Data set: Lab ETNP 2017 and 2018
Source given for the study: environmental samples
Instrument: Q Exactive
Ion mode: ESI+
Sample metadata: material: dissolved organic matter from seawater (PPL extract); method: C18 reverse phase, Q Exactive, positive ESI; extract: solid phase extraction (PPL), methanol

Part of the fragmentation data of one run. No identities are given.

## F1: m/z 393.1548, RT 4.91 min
109.0647;0.256
161.0965;0.203
199.1117;0.247
215.1077;0.259
227.1066;0.247
241.0864;0.224
241.1221;0.391
255.1028;0.243
255.1381;0.225
269.1178;0.273
287.1287;0.294
297.1132;0.236
301.1451;0.241
311.1285;0.250
315.1250;0.294
329.1391;0.518
347.1522;0.334
357.1323;0.294
361.1375;0.364
375.1464;0.608
375.1861;0.225
393.1586;1.000

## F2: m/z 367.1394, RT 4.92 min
157.1012;0.414
173.0962;0.438
187.1121;0.434
201.0908;0.544
215.1068;0.635
229.1225;0.504
243.1015;0.647
243.1393;0.491
257.1172;0.537
261.1130;0.565
271.0970;0.454
275.1288;0.425
285.1155;0.449
289.1077;0.715
303.1238;0.720
303.1602;0.445
321.1343;0.556
331.1247;0.488
331.1498;0.509
349.1259;0.854
349.1635;0.499
367.1341;1.000

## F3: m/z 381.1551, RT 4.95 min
157.1014;0.374
173.0960;0.425
187.1118;0.431
199.1121;0.392
211.1116;0.405
215.1070;0.475
229.1227;0.573
243.1020;0.489
243.1384;0.384
257.1167;0.643
271.1335;0.512
275.1292;0.461
285.1127;0.604
299.1289;0.417
303.1247;0.479
317.1398;0.694
331.1241;0.412
335.1502;0.472
345.1339;0.697
349.1385;0.813
363.1472;0.930
381.1576;1.000

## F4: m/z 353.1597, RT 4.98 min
145.1013;0.382
159.1167;0.386
173.0962;0.470
187.1116;0.465
201.0911;0.449
215.1062;0.601
220.0972;0.493
229.1222;0.643
243.1006;0.434
247.1323;0.392
257.1165;0.554
271.1334;0.642
275.0964;0.366
275.1266;0.553
289.1095;0.493
289.1443;0.692
307.1519;0.392
317.1393;0.699
321.1460;0.630
335.1136;0.383
335.1506;0.797
353.1624;1.000

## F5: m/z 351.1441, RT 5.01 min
157.1013;0.390
173.0965;0.364
187.1122;0.353
199.1121;0.417
213.0908;0.345
217.1223;0.337
227.1072;0.513
241.1221;0.369
245.1164;0.416
255.1019;0.334
259.1336;0.429
273.1151;0.530
287.1292;0.604
287.1648;0.500
305.1399;0.620
310.1294;0.370
315.1230;0.436
315.1603;0.377
319.1268;0.563
333.1364;0.830
333.1767;0.360
351.1478;1.000

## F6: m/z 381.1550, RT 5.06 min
161.0963;0.318
173.0962;0.391
187.1120;0.330
201.0912;0.360
215.1067;0.570
229.1222;0.410
239.1079;0.331
243.1014;0.425
257.1169;0.528
271.1335;0.452
275.1286;0.402
285.1132;0.420
289.1447;0.315
299.1283;0.544
303.1251;0.537
317.1393;0.827
335.1505;0.503
345.1344;0.544
345.1683;0.449
349.1378;0.530
363.1447;0.796
381.1572;1.000

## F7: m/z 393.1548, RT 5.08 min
199.1128;0.508
211.1120;0.503
223.1138;0.505
225.1274;0.459
227.1068;0.532
237.1282;0.454
241.1226;0.701
255.1015;0.476
269.1179;0.582
273.1135;0.460
283.1337;0.593
287.1288;0.545
297.0851;0.978
297.1144;0.449
301.1448;0.479
315.0933;0.745
315.1254;0.573
329.1392;0.850
347.1501;0.713
357.1008;0.990
375.1161;1.000
375.1573;0.677

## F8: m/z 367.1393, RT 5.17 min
157.1013;0.368
159.0807;0.403
173.0963;0.453
201.0913;0.439
215.1078;0.438
229.0862;0.411
229.1223;0.529
243.1015;0.451
243.1384;0.526
257.1171;0.413
261.1110;0.417
271.0971;0.447
275.1285;0.436
289.1112;0.382
303.1237;0.615
303.1596;0.492
321.1341;0.402
331.1183;0.405
331.1546;0.690
349.1292;0.593
349.1661;0.559
367.1339;1.000

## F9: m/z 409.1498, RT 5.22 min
201.0907;0.305
215.1069;0.291
243.1019;0.326
257.1176;0.454
271.0965;0.288
285.1128;0.433
285.1488;0.336
299.1288;0.325
303.1234;0.332
313.1072;0.394
313.1446;0.398
317.1396;0.345
327.1597;0.302
331.1185;0.298
331.1568;0.333
345.1339;0.445
363.1446;0.371
373.1226;0.365
373.1706;0.340
391.1324;0.468
391.1854;0.488
409.1451;1.000

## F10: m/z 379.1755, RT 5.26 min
173.0958;0.458
183.1165;0.369
199.1119;0.460
213.0911;0.442
227.1072;0.501
241.1223;0.429
255.1382;0.547
269.1187;0.461
269.1501;0.378
273.1120;0.437
297.1497;0.392
301.1089;0.415
301.1443;0.512
315.1244;0.577
315.1604;0.688
333.1343;0.376
333.1726;0.380
343.1554;0.493
347.1595;0.473
361.1253;0.617
361.1689;0.710
379.1804;1.000

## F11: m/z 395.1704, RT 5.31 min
157.1011;0.409
173.0956;0.474
211.1120;0.405
215.1071;0.464
229.1229;0.457
239.1077;0.427
243.1377;0.407
253.1237;0.454
257.1175;0.429
271.0985;0.402
271.1334;0.832
285.1131;0.422
285.1496;0.456
299.1280;0.561
313.1441;0.546
317.1393;0.615
331.1190;0.409
331.1549;0.920
359.1498;0.680
363.1540;0.511
377.1610;1.000
395.1758;0.904

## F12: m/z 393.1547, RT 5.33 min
157.1009;0.268
171.1170;0.266
213.0909;0.331
227.1078;0.417
241.1232;0.373
255.1395;0.283
269.1179;0.460
283.1335;0.482
287.1295;0.285
297.1133;0.300
301.1444;0.390
315.1234;0.404
315.1606;0.287
329.1389;0.572
329.1760;0.270
347.1497;0.397
357.1349;0.321
357.1674;0.283
361.1337;0.300
375.1413;0.727
375.1899;0.385
393.1515;1.000

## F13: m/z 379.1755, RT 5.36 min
157.1011;0.394
164.0709;0.534
171.1169;0.425
187.1117;0.384
199.1118;0.444
241.1225;0.470
255.1016;0.383
255.1398;0.460
269.1540;0.498
273.1123;0.455
283.1342;0.390
297.1493;0.421
301.1087;0.455
301.1450;0.407
315.1246;0.411
315.1600;0.717
333.1343;0.585
343.1554;0.504
347.1213;0.402
361.1237;0.478
361.1668;0.889
379.1784;1.000

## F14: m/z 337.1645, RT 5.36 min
145.1014;0.382
157.1015;0.410
173.0966;0.448
175.1118;0.418
199.1121;0.431
203.1070;0.400
217.1219;0.418
231.1017;0.541
231.1372;0.427
241.1222;0.411
245.1155;0.357
255.1376;0.451
259.0954;0.377
259.1337;0.490
273.1135;0.390
273.1491;0.642
291.1230;0.358
291.1595;0.427
301.1443;0.699
319.1192;0.397
319.1553;0.804
337.1678;1.000

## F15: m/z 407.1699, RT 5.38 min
84.0810;0.530
93.0701;0.357
109.0647;0.279
145.1016;0.316
159.0808;0.291
171.1171;0.318
199.1118;0.297
215.1069;0.278
223.1128;0.284
241.1231;0.341
269.1169;0.324
283.1337;0.431
297.1492;0.322
301.1448;0.421
329.1393;0.444
343.1553;0.621
347.1519;0.301
361.1662;0.464
371.1483;0.408
375.1548;0.278
389.1600;0.526
407.1707;1.000

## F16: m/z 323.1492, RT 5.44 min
119.0855;0.374
145.1015;0.378
157.1012;0.451
161.0962;0.397
171.1170;0.489
175.1120;0.352
185.0965;0.413
189.0910;0.477
199.1117;0.473
203.1070;0.545
213.1270;0.387
217.1227;0.629
231.1012;0.407
231.1384;0.461
245.1166;0.732
259.1334;0.665
263.1271;0.367
277.1443;0.466
287.1284;0.514
291.1313;0.467
305.1398;0.819
323.1533;1.000

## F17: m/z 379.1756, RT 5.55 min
157.1011;0.485
199.1117;0.400
213.1281;0.422
227.1067;0.495
241.1222;0.474
255.1030;0.415
255.1378;0.668
259.1319;0.469
269.1171;0.468
269.1530;0.428
273.1142;0.575
273.1464;0.452
283.1331;0.586
297.1490;0.508
301.1446;0.480
315.1599;0.666
333.1707;0.500
343.1542;0.764
347.1564;0.426
361.1269;0.573
361.1663;1.000
379.1786;0.972

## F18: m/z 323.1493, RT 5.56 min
145.1014;0.393
157.1012;0.451
159.1171;0.371
171.1171;0.405
173.0960;0.341
175.1122;0.425
185.0965;0.388
187.1117;0.340
189.0908;0.349
199.1116;0.465
203.1071;0.442
217.1220;0.623
231.1379;0.468
245.1164;0.568
259.1337;0.716
263.1257;0.404
277.1440;0.534
287.1290;0.427
287.1646;0.397
305.1401;0.896
305.1760;0.355
323.1516;1.000

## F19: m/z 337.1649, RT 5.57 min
157.1014;0.500
161.0966;0.385
171.1175;0.368
185.1331;0.416
189.0912;0.397
199.1124;0.369
203.1068;0.432
213.1277;0.417
217.1221;0.386
231.1021;0.454
231.1379;0.501
241.1227;0.427
245.1169;0.443
259.0966;0.450
259.1321;0.521
273.1133;0.390
273.1491;0.684
277.1088;0.401
291.1600;0.415
301.1440;0.702
319.1555;0.830
337.1669;1.000

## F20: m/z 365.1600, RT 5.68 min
157.1014;0.290
171.1167;0.342
173.0958;0.276
199.1119;0.362
213.1269;0.309
227.1061;0.347
241.1220;0.490
245.1165;0.335
255.1382;0.333
259.1321;0.353
269.1172;0.277
273.1489;0.292
283.1336;0.346
287.1291;0.541
301.1440;0.710
305.1402;0.372
315.1236;0.289
319.1550;0.515
329.1392;0.400
333.1397;0.319
347.1505;0.714
365.1620;1.000

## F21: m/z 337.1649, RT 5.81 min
145.1013;0.380
157.1012;0.375
159.1173;0.375
171.1171;0.462
173.0965;0.403
175.1124;0.366
189.0909;0.353
199.1120;0.414
203.1069;0.440
213.1274;0.472
217.1225;0.511
231.1018;0.418
231.1376;0.516
236.1283;0.550
259.1330;0.531
273.1130;0.373
273.1487;0.676
278.1391;0.373
291.1595;0.496
301.1438;0.617
319.1549;0.796
337.1677;1.000

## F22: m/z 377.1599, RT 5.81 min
84.0810;0.424
138.1280;0.272
169.1006;0.213
169.1698;0.293
183.1163;0.220
211.1130;0.244
239.1066;0.208
243.1378;0.217
253.1223;0.281
257.1174;0.430
267.1382;0.227
271.1334;0.325
285.1490;0.248
295.1332;0.208
299.1291;0.249
313.1445;0.325
317.1393;0.274
331.1548;0.300
341.1400;0.288
359.1487;0.521
359.1860;0.218
377.1601;1.000

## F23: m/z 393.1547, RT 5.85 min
157.1010;0.221
173.0960;0.218
227.1057;0.254
241.1221;0.304
255.1382;0.281
269.1177;0.334
283.1336;0.242
287.1288;0.350
297.1131;0.225
297.1492;0.212
301.1444;0.276
315.1269;0.461
329.1393;0.330
329.1753;0.246
333.1348;0.249
343.1192;0.258
347.1495;0.352
357.1319;0.240
361.1334;0.319
375.1374;0.395
375.1880;0.437
393.1508;1.000

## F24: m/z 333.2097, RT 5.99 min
81.0701;0.087
95.0856;0.127
97.1013;0.072
105.0699;0.084
107.0854;0.055
109.1014;0.090
119.0857;0.108
133.1014;0.067
157.1012;0.074
165.0909;0.066
185.1326;0.054
189.1640;0.088
227.1057;0.060
241.1226;0.060
255.1373;0.052
269.1539;0.062
273.1497;0.054
287.1651;0.079
301.1162;0.058
315.1261;0.053
315.1597;0.097
333.2119;1.000

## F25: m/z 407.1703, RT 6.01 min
105.0699;0.265
119.0857;0.273
157.1016;0.255
183.1169;0.266
199.1119;0.242
213.1275;0.315
241.1225;0.300
255.1377;0.307
269.1190;0.324
269.1530;0.280
283.1334;0.411
297.1488;0.287
311.1282;0.285
325.1435;0.242
329.1393;0.430
343.1543;0.494
347.1496;0.267
361.1652;0.347
371.1449;0.313
375.1473;0.275
389.1555;0.521
407.1736;1.000

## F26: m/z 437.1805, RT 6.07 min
109.0649;0.338
157.1014;0.204
159.0806;0.221
177.0917;0.216
211.1117;0.218
253.1228;0.255
257.1180;0.213
267.1382;0.276
271.1333;0.206
281.1175;0.229
285.1487;0.215
295.1327;0.256
299.1281;0.247
313.1436;0.252
341.1420;0.290
355.1539;0.225
359.1500;0.322
373.1643;0.215
377.1622;0.240
391.1738;0.235
419.1672;0.394
437.1861;1.000

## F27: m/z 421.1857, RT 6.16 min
83.0494;0.380
95.0492;0.373
109.0650;0.432
157.1015;0.384
159.0810;0.389
173.0956;0.484
223.1122;0.421
227.1432;0.418
241.1223;0.439
251.1063;0.375
269.1545;0.415
283.1334;0.424
297.1490;0.528
311.1274;0.390
315.1595;0.397
325.1434;0.643
343.1548;0.599
357.1705;0.728
371.1511;0.425
375.1817;0.419
385.1627;0.650
403.1765;1.000

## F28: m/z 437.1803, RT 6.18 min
109.0649;0.471
135.0805;0.572
161.0966;0.470
183.1171;0.467
187.1118;0.500
199.1118;0.503
213.0912;0.461
215.1073;0.540
225.1275;0.456
229.1229;0.531
253.1223;0.539
267.1372;0.559
295.1326;0.514
313.1436;0.489
331.1553;0.692
341.1390;0.595
359.1481;0.707
373.1649;0.762
377.1621;0.475
401.1586;0.466
405.1595;0.496
419.1673;1.000

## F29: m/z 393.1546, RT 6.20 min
157.1018;0.241
171.1168;0.303
173.0966;0.265
213.0917;0.225
227.1075;0.221
241.1223;0.322
255.1384;0.363
269.1196;0.253
269.1535;0.336
283.1327;0.237
287.1286;0.232
297.1489;0.299
301.1443;0.270
311.1646;0.245
315.1236;0.295
315.1601;0.324
329.1395;0.341
329.1757;0.387
357.1706;0.381
375.1363;0.251
375.1838;0.413
393.1493;1.000

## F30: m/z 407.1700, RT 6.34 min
117.0546;0.678
157.1013;0.230
171.1175;0.239
217.1782;0.420
241.1225;0.275
255.1385;0.324
269.1169;0.269
269.1544;0.268
283.1333;0.251
297.1494;0.283
301.1435;0.235
311.1280;0.299
315.1596;0.259
329.1389;0.324
343.1545;0.337
357.1333;0.260
361.1644;0.293
371.1487;0.238
371.1863;0.231
375.1465;0.241
389.1540;0.378
407.1734;1.000

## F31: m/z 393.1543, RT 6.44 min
119.0857;0.232
173.0959;0.201
199.1109;0.219
201.0905;0.201
213.1270;0.221
215.1061;0.209
227.1067;0.281
241.1225;0.339
269.1196;0.247
269.1533;0.275
283.1330;0.224
297.1494;0.247
301.1434;0.251
315.1228;0.227
315.1596;0.345
329.1385;0.212
329.1758;0.364
347.1491;0.229
357.1706;0.306
375.1385;0.291
375.1841;0.364
393.1490;1.000

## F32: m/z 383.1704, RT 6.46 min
107.0856;0.265
119.0855;0.258
157.1012;0.258
171.1167;0.268
173.0966;0.291
185.0966;0.272
187.1113;0.264
217.1230;0.271
227.1073;0.319
231.1376;0.301
241.1232;0.298
245.1169;0.419
259.1331;0.457
273.1127;0.318
287.1281;0.491
301.1439;0.342
305.1392;0.440
319.1541;0.383
333.1324;0.313
351.1440;0.277
365.1580;0.309
383.1674;1.000

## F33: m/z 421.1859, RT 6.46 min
107.0856;0.605
109.0649;0.558
135.0803;0.540
145.1013;0.578
171.1168;0.586
183.1172;0.492
187.1116;0.500
225.1276;0.465
239.1426;0.540
255.1374;0.844
269.1539;0.688
283.1331;0.627
297.1489;0.633
311.1268;0.470
311.1649;0.470
325.1433;0.729
343.1540;0.887
357.1697;0.830
371.1488;0.519
375.1812;0.480
385.1611;0.655
403.1726;1.000

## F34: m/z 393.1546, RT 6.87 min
107.0858;0.223
119.0859;0.189
157.1015;0.249
171.1176;0.181
199.1112;0.219
227.1079;0.180
241.1228;0.193
255.1010;0.181
255.1379;0.268
269.1535;0.239
273.1491;0.231
287.1278;0.201
297.1490;0.310
311.1648;0.216
315.1594;0.332
329.1756;0.300
333.1714;0.207
343.1542;0.219
357.1707;0.234
375.1414;0.180
375.1822;0.332
393.1492;1.000

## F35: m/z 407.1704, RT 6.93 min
109.0647;0.247
171.1169;0.230
185.0967;0.213
197.1330;0.204
203.1069;0.227
211.1119;0.210
225.1277;0.236
255.1383;0.234
283.1697;0.241
297.1486;0.255
301.1443;0.226
311.1282;0.214
311.1637;0.205
325.1804;0.240
329.1384;0.308
329.1744;0.213
343.1548;0.323
343.1917;0.206
371.1865;0.260
389.1521;0.271
389.2026;0.241
407.1669;1.000

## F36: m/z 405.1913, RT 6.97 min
95.0856;0.473
107.0854;0.447
109.0649;0.477
119.0858;0.473
121.1015;0.469
157.1017;0.633
159.1169;0.517
199.1122;0.475
215.1068;0.460
239.1429;0.484
267.1385;0.653
281.1530;0.495
285.1503;0.561
299.1653;0.738
309.1483;0.604
313.1805;0.466
327.1614;0.673
341.1748;0.772
355.1541;0.480
359.1865;0.560
369.1695;0.667
387.1829;1.000

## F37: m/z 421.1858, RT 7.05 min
93.0703;0.203
95.0857;0.226
109.0652;0.270
119.0857;0.236
145.1013;0.221
159.0804;0.211
173.0962;0.213
227.1436;0.209
255.1387;0.232
283.1335;0.290
297.1492;0.329
301.1439;0.227
315.1590;0.245
325.1430;0.300
343.1542;0.318
357.1708;0.282
371.1493;0.216
375.1807;0.219
385.2034;0.212
389.1612;0.220
403.1721;0.342
421.1898;1.000

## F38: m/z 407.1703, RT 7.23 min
107.0855;0.154
109.0650;0.162
123.0806;0.155
145.1012;0.155
157.1013;0.208
173.0962;0.156
199.1117;0.174
213.1273;0.159
227.1066;0.169
241.1222;0.180
255.1384;0.174
269.1171;0.165
269.1542;0.169
283.1695;0.162
297.1487;0.157
301.1443;0.157
311.1647;0.178
329.1379;0.234
329.1754;0.198
371.1863;0.169
389.2003;0.233
407.1660;1.000

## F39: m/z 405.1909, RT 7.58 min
135.0802;0.209
143.0858;0.195
145.1015;0.233
147.0807;0.196
157.1015;0.215
173.0967;0.196
201.1278;0.196
239.1438;0.194
256.1544;0.232
267.1384;0.246
281.1533;0.353
299.1657;0.211
313.1446;0.206
327.1591;0.292
327.1964;0.220
341.1746;0.200
359.1863;0.217
369.1699;0.247
373.1670;0.196
387.1756;0.304
387.2187;0.211
405.1966;1.000

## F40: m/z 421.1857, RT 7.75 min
95.0859;0.164
107.0856;0.151
109.0649;0.150
121.1012;0.179
135.0803;0.151
187.1123;0.148
209.1327;0.141
225.1276;0.148
227.1072;0.151
255.1383;0.151
283.1340;0.152
297.1491;0.228
311.1651;0.162
325.1440;0.149
339.1954;0.144
343.1544;0.199
361.1626;0.143
385.2046;0.161
389.1602;0.204
403.1754;0.196
403.2141;0.203
421.1826;1.000

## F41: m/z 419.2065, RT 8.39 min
81.0700;0.636
93.0699;0.613
107.0856;0.703
109.0646;0.697
119.0856;0.770
123.0807;0.718
135.0807;0.681
159.1174;0.661
161.0960;0.695
225.1276;0.681
267.1388;0.628
295.1694;0.672
309.1492;0.622
313.1793;0.713
327.1594;0.615
341.1761;0.776
355.1906;0.683
359.1851;0.682
369.1682;0.629
373.2000;0.854
387.1811;0.742
401.1960;1.000

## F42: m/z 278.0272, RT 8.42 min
95.0859;0.064
107.0856;0.047
147.0804;0.042
172.1191;0.038
213.9857;0.070
218.1190;0.057
218.1905;0.041
219.1386;0.045
219.1754;0.042
231.9953;1.000
232.0815;0.049
232.1748;0.048
237.1504;0.041
246.1117;0.072
246.1484;0.042
250.0059;0.978
255.0116;0.174
260.1328;0.070
260.1694;0.064
260.2009;0.072
273.0217;0.093
278.0291;0.041

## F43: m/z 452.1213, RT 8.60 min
138.1278;1.000
288.2321;0.057
290.2482;0.249
324.2073;0.044
416.1463;0.046
452.1215;0.862

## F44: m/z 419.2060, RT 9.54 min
81.0701;0.094
95.0492;0.068
95.0855;0.068
105.0700;0.103
107.0855;0.097
109.0649;0.075
109.1015;0.070
119.0855;0.085
121.1015;0.124
133.1013;0.093
143.0861;0.087
145.1011;0.095
149.0962;0.067
157.1014;0.075
171.1168;0.099
241.1226;0.068
327.1607;0.076
341.1745;0.077
341.2116;0.067
387.1758;0.079
401.2345;0.071
419.2041;1.000

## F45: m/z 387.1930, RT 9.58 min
83.0493;0.135
101.0598;0.055
175.0156;0.599
227.0471;0.041
231.0782;0.094
275.0680;0.161
331.1308;1.000

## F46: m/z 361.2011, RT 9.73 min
91.0543;0.335
93.0698;0.224
105.0700;0.198
107.0857;0.196
109.0649;0.201
119.0855;0.290
121.1012;0.195
133.1014;0.191
157.1014;0.237
159.0808;0.239
159.1173;0.215
171.1168;0.222
173.0960;0.244
195.1175;0.201
199.1122;0.195
269.1540;0.318
283.1694;0.246
301.1804;0.274
311.1640;0.230
329.1745;0.351
343.1906;0.366
361.2000;1.000

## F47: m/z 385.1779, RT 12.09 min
103.9230;0.053
123.0416;0.171
197.0775;0.075
212.1071;0.058
237.1114;0.071
255.1194;0.071
324.3279;0.067
385.1796;1.000

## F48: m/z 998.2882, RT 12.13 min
91.0574;0.849
91.8668;0.062
114.0734;0.107
149.0446;0.103
167.0553;0.314
223.0641;0.163
225.0428;0.282
239.0960;0.087
268.9781;0.149
281.0518;0.105
285.0098;0.596
299.0618;0.734
303.0201;0.133
342.9983;0.068
355.0701;1.000
359.0286;0.866
371.1017;0.253
373.0809;0.163
429.0886;0.291
445.1211;0.076
620.4396;0.048
896.5607;0.051

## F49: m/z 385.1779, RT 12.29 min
91.8696;0.091
122.1319;0.047
123.0417;0.196
137.0572;0.084
167.0149;0.050
310.3071;0.075
311.1461;0.094
324.3255;0.077
385.1803;1.000

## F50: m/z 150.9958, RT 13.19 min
77.9989;0.124
87.0042;1.000
96.0093;0.074
99.0137;0.049
110.0201;0.288
113.9638;0.550
128.0194;0.033
131.9743;0.300
